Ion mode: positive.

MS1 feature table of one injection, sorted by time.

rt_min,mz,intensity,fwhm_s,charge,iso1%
3.28,727.202,3.2e1,3,-,-
3.28,100.508,1.6e1,3,-,-
3.29,186.955,4.1e1,7,-,-
3.30,374.227,1.1e1,3,-,-
3.31,159.965,1.3e1,6,-,-
3.31,207.140,1.4e1,3,-,-
3.32,170.052,1.6e1,3,-,-
3.32,169.047,1.3e1,4,-,-
3.33,171.990,1.1e1,4,-,-
3.34,757.212,4.5e1,2,-,-
3.34,261.143,3.1e1,4,-,-
3.35,758.205,1.8e1,6,-,-
3.35,117.936,1.3e1,4,-,-
3.36,145.927,1.9e1,3,-,-
3.37,156.969,1.2e1,3,-,-
3.37,177.055,5.4e1,3,-,-
3.37,110.020,1.3e1,2,-,-
3.38,115.966,2.1e1,4,-,-
3.39,551.919,1.2e1,4,-,-
3.40,111.019,3.6e1,36,-,-
3.40,145.929,1.7e1,5,-,-
3.40,112.016,1.4e1,4,-,-
3.40,156.973,1.2e1,4,-,-
3.42,159.961,1.3e1,5,-,-
3.42,186.954,4.1e1,4,-,-
3.42,100.507,1.1e1,8,-,-
3.46,159.972,1.2e1,4,-,-
3.47,112.013,2.0e1,4,-,-
3.48,186.958,4.7e1,18,-,-
3.48,115.966,2.1e1,17,-,-
3.48,111.986,1.3e1,4,-,-
3.50,143.961,1.2e1,8,-,-
3.56,186.955,3.4e1,5,-,-
3.56,117.088,1.9e1,3,-,-
3.57,377.188,1.8e1,4,-,-
3.59,100.507,1.6e1,11,-,-
3.59,112.019,1.4e1,6,-,-
3.59,126.960,1.0e1,5,-,-
3.59,693.082,5.1e1,3,-,-
3.59,457.109,2.2e1,4,-,-
3.60,1162.319,2.5e1,2,-,-
3.60,318.032,1.4e1,3,-,-
3.61,128.951,6.5e1,6,-,-
3.61,634.050,2.6e1,4,-,-
3.61,579.138,2.0e1,4,-,-
3.64,295.166,1.9e1,3,-,-
3.64,177.057,1.4e1,3,-,-
3.64,156.964,1.1e1,5,-,-
3.65,569.147,5.1e1,3,-,-
3.65,112.016,1.8e1,8,-,-
3.65,154.997,1.3e1,4,-,-
3.65,158.001,1.2e1,5,-,-
3.66,551.126,2.3e1,3,-,-
3.67,727.209,2.2e1,2,-,-
3.68,671.178,2.6e1,4,-,-
3.69,697.187,2.4e1,3,-,-
3.69,773.220,1.1e1,4,-,-
3.70,141.960,5.7e1,40,-,-
3.70,111.981,1.9e1,10,-,-
3.70,159.961,1.5e1,8,-,-
3.70,143.956,1.2e1,3,-,-
3.70,149.952,1.1e1,5,-,-
3.71,110.018,1.5e1,10,-,-
3.72,169.972,1.5e1,6,-,-
3.73,128.952,6.5e1,11,-,-
3.73,145.929,2.0e1,11,-,-
3.73,114.973,1.8e1,6,-,-
3.74,667.839,1.7e1,5,-,-
3.74,114.969,1.6e1,6,-,-
3.75,668.329,1.8e1,4,-,-
3.75,115.964,1.6e1,3,-,-
3.75,100.509,1.4e1,3,-,-
3.76,186.961,4.1e1,6,-,-
3.79,635.074,6.4e1,6,-,-
3.79,681.067,5.9e1,5,-,-
3.79,634.570,3.2e1,3,-,-
3.79,461.103,2.8e1,3,-,-
3.79,924.622,2.5e1,3,-,-
3.80,681.078,6.1e1,6,-,-
3.80,584.595,2.3e1,3,-,-
3.80,607.117,2.2e1,4,-,-
3.80,610.103,2.0e1,4,-,-
3.80,1184.294,1.9e1,2,-,-
3.80,565.145,1.7e1,6,-,-
3.81,614.151,5.0e1,5,-,-
3.81,675.077,4.3e1,3,-,-
3.81,461.114,1.8e1,5,-,-
3.81,633.052,1.6e1,4,-,-
3.81,605.118,1.4e1,5,-,-
3.81,567.166,1.0e1,4,-,-
3.82,406.160,2.1e1,6,-,-
3.83,339.541,1.6e1,4,-,-
3.85,113.963,5.5e1,9,-,-
3.85,680.058,3.9e1,3,-,-
3.86,607.599,3.6e1,3,-,-
3.86,563.129,5.8e1,3,-,-
3.87,1146.299,3.1e1,2,-,-
3.87,1201.223,1.0e1,2,-,-
3.89,568.172,5.9e1,5,-,-
3.89,618.065,3.7e1,3,-,-
3.89,110.020,1.1e1,6,-,-
3.90,159.962,1.6e1,3,-,-
3.91,141.959,5.2e1,7,-,-
3.91,209.154,3.5e1,4,-,-
3.91,723.082,3.2e1,3,-,-
3.92,706.082,1.2e1,3,-,-
3.92,609.153,6.1e1,5,-,-
3.92,667.074,5.3e1,4,-,-
3.92,612.379,2.4e1,3,-,-
3.92,649.113,1.6e1,3,-,-
3.93,333.042,4.6e1,4,-,-
3.93,644.156,4.2e1,2,-,-
3.93,447.090,2.4e1,4,-,-
3.97,757.214,6.6e1,2,-,-
3.97,145.936,1.2e1,6,-,-
3.97,728.195,3.9e1,3,-,-
3.97,110.015,1.5e1,6,-,-
3.98,186.957,4.2e1,5,-,-
3.98,115.967,1.9e1,9,-,-
3.98,111.985,1.8e1,6,-,-
3.98,158.000,1.5e1,9,-,-
3.99,553.150,3.6e1,4,-,-
3.99,112.959,1.5e1,5,-,-
4.00,114.971,1.7e1,4,-,-
4.00,117.934,1.0e1,7,-,-
4.03,652.807,4.8e1,2,-,-
4.03,111.981,2.2e1,4,-,-
4.03,110.021,1.2e1,4,-,-
4.05,1748.356,4.9e1,3,-,-
4.05,445.104,4.1e1,4,-,-
4.05,584.121,3.1e1,4,-,-
4.06,592.606,6.1e1,4,2,77
4.06,659.093,4.1e1,3,1,53
4.06,1749.383,3.4e1,3,-,-
4.06,452.231,1.3e1,3,-,-
4.07,1746.342,6.0e1,3,-,-
4.07,1180.231,1.9e1,3,-,-
4.08,330.551,5.3e1,4,-,-
4.08,564.781,3.7e1,5,-,-
4.08,310.038,2.8e1,3,-,-
4.08,311.032,1.5e1,3,-,-
4.08,727.203,3.1e1,3,-,-
4.08,619.555,1.3e1,5,-,-
4.10,787.224,2.8e1,4,-,-
4.11,322.178,4.2e1,6,-,-
4.11,159.964,1.2e1,6,-,-
4.12,448.104,4.9e1,3,-,-
4.13,581.148,2.4e1,5,-,-
4.13,141.959,5.6e1,39,-,-
4.13,186.959,4.7e1,6,-,-
4.15,330.554,4.4e1,3,-,-
4.15,110.015,1.2e1,11,-,-
4.16,1182.218,5.0e1,5,1,90
4.16,665.074,4.3e1,5,-,-
4.16,310.037,2.5e1,4,-,-
4.16,171.993,1.7e1,11,-,-
4.16,112.958,1.0e1,4,-,-
4.17,664.071,4.7e1,5,-,-
4.17,334.070,2.7e1,4,-,-
4.18,186.955,4.0e1,5,-,-
4.18,533.134,1.9e1,4,-,-
4.18,182.973,1.5e1,6,-,-
4.19,589.111,1.2e1,6,-,-
4.19,111.984,1.9e1,5,-,-
4.20,665.062,2.8e1,4,-,-
4.20,154.997,1.4e1,4,-,-
4.21,664.081,3.7e1,4,-,-
4.21,627.153,1.3e1,4,-,-
4.22,421.111,1.0e1,7,-,-
4.23,159.963,1.3e1,14,-,-
4.23,114.076,1.2e1,6,-,-
4.24,279.533,1.4e1,3,-,-
4.24,947.207,1.3e1,3,-,-
4.25,129.129,1.8e1,3,-,-
4.25,112.955,1.1e1,6,-,-
4.26,169.977,1.4e1,5,-,-
4.27,647.069,1.6e1,3,-,-
4.27,528.031,1.5e1,4,-,-
4.28,595.744,5.5e1,3,-,-
4.29,552.311,3.7e1,3,-,-
4.29,325.045,3.4e1,4,-,-
4.29,598.742,2.9e1,3,-,-
4.29,633.125,2.7e1,3,-,-
4.29,946.162,2.2e1,5,-,-
4.29,649.589,1.4e1,5,-,-
4.30,325.036,2.7e1,4,-,-
4.30,143.956,1.1e1,4,-,-
4.31,279.168,2.1e1,4,-,-
4.33,100.510,1.2e1,4,-,-
4.33,158.005,1.1e1,4,-,-
4.35,536.155,5.6e1,3,-,-
4.35,786.223,1.8e1,3,-,-
4.35,111.986,1.8e1,5,-,-
4.36,611.161,2.9e1,4,-,-
4.36,112.016,1.9e1,20,-,-
4.36,182.972,1.9e1,5,-,-
4.36,156.970,1.2e1,6,-,-
4.36,100.507,1.1e1,4,-,-
4.38,566.154,5.9e1,3,-,-
4.38,408.013,3.5e1,3,-,-
